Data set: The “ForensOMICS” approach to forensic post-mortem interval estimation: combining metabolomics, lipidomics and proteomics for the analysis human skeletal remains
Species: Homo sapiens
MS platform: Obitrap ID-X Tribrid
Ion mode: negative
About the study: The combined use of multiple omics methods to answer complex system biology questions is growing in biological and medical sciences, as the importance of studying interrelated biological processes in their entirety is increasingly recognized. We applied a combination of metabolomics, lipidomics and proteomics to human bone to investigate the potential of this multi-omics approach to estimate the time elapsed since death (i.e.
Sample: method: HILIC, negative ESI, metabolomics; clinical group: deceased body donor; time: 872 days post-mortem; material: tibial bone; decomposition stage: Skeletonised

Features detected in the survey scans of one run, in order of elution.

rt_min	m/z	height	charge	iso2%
2.36	391.2504	6.4e4	-	-
2.36	464.2765	5.6e4	-	-
2.36	507.1196	5.5e4	-	-
2.36	469.2213	5.4e4	-	-
2.36	559.0453	5.0e4	-	-
2.36	1033.0576	4.9e4	2	-
2.36	755.5094	4.9e4	-	-
2.37	525.3233	1.5e5	1	-
2.37	511.3077	1.3e5	1	-
2.37	471.3672	1.3e5	1	-
2.37	694.4545	1.1e5	1	-
2.37	593.3323	1.0e5	-	-
2.37	445.2583	9.6e4	-	-
2.37	503.4087	9.2e4	-	-
2.37	653.4030	8.9e4	-	-
2.37	479.1379	7.7e4	-	-
2.37	469.3307	6.8e4	-	-
2.37	765.5347	5.8e4	-	-
2.37	547.3264	5.8e4	-	-
2.37	1010.5528	5.4e4	-	-
2.37	431.3146	4.7e4	-	-
2.39	669.4561	3.1e5	1	-
2.39	447.0621	1.7e5	1	30
2.39	479.3703	9.8e4	1	-
2.40	691.3955	1.9e5	1	27
2.40	573.4504	1.7e5	-	-
2.40	718.4150	1.3e5	1	-
2.40	394.3309	1.2e5	1	-
2.40	1032.5616	1.1e5	-	-
2.40	603.4064	1.1e5	-	-
2.40	459.2732	8.1e4	-	-
2.40	594.4796	7.8e4	-	-
2.40	627.4052	7.7e4	1	-
2.40	699.3783	5.9e4	-	-
2.40	657.1366	5.9e4	1	-
2.40	457.3151	5.8e4	-	-
2.40	1008.5571	5.1e4	-	-
2.40	1009.5471	5.0e4	-	-
2.41	655.4182	1.7e5	1	-
2.41	451.3411	1.3e5	1	-
2.41	581.4223	7.9e4	1	-
2.41	750.4804	7.5e4	1	-
2.41	1038.0672	7.0e4	2	-
2.41	492.3162	6.7e4	1	-
2.41	733.1344	5.6e4	1	53
2.41	772.3748	5.5e4	1	-
2.41	449.3613	5.1e4	-	-
2.41	503.3363	4.9e4	-	-
2.41	763.5202	4.9e4	-	-
2.42	639.4099	2.6e5	-	-
2.42	419.3359	1.4e5	1	-
2.42	613.3938	1.3e5	1	-
2.42	687.4130	8.7e4	-	-
2.42	423.3460	6.4e4	-	-
2.42	593.4508	6.2e4	-	-
2.42	435.3460	5.8e4	-	-
2.42	506.2891	5.5e4	1	-
2.42	661.3963	5.1e4	-	-
2.42	1025.0533	4.9e4	2	-
2.43	522.3265	1.4e5	1	-
2.43	506.3315	1.3e5	-	-
2.43	471.3463	1.1e5	1	-
2.43	501.3912	6.5e4	1	-
2.43	929.5196	5.4e4	2	-
2.43	604.4099	5.0e4	-	-
2.44	452.2765	1.5e5	1	-
2.44	489.3204	1.2e5	1	-
2.44	1039.0686	5.9e4	-	-
2.45	463.2869	1.1e5	1	-
2.45	493.0677	1.0e5	1	-
2.45	479.4087	6.5e4	1	-
2.45	1009.0490	5.6e4	-	-
2.46	411.3460	1.8e5	1	-
2.46	566.3443	1.8e5	1	-
2.47	635.5058	5.5e4	-	-
2.47	584.3829	5.4e4	-	-
2.47	523.4345	1.0e5	-	-
2.47	505.2099	7.5e4	-	-
2.47	451.3085	6.9e4	-	-
2.47	719.3844	4.7e4	-	-
2.48	478.2921	1.3e5	1	-
2.48	465.3016	1.3e5	1	-
2.48	779.5507	1.0e5	1	-
2.48	688.4464	6.7e4	-	-
2.48	395.3148	5.6e4	-	-
2.48	439.3047	5.2e4	-	-
2.48	483.2756	4.8e4	-	-
2.49	355.3201	2.8e5	1	-
2.49	487.3443	2.3e5	1	-
2.49	445.3304	7.5e4	-	-
2.49	451.3774	7.0e4	-	-
2.49	519.3670	7.0e4	-	-
2.49	415.3198	6.7e4	-	-
2.49	637.3935	6.7e4	-	-
2.49	777.5354	6.5e4	-	-
2.49	600.3750	6.4e4	-	-
2.49	422.3258	5.1e4	1	-
2.50	467.3182	1.1e5	-	-
2.50	461.3255	9.2e4	1	-
2.50	581.4514	7.8e4	-	-
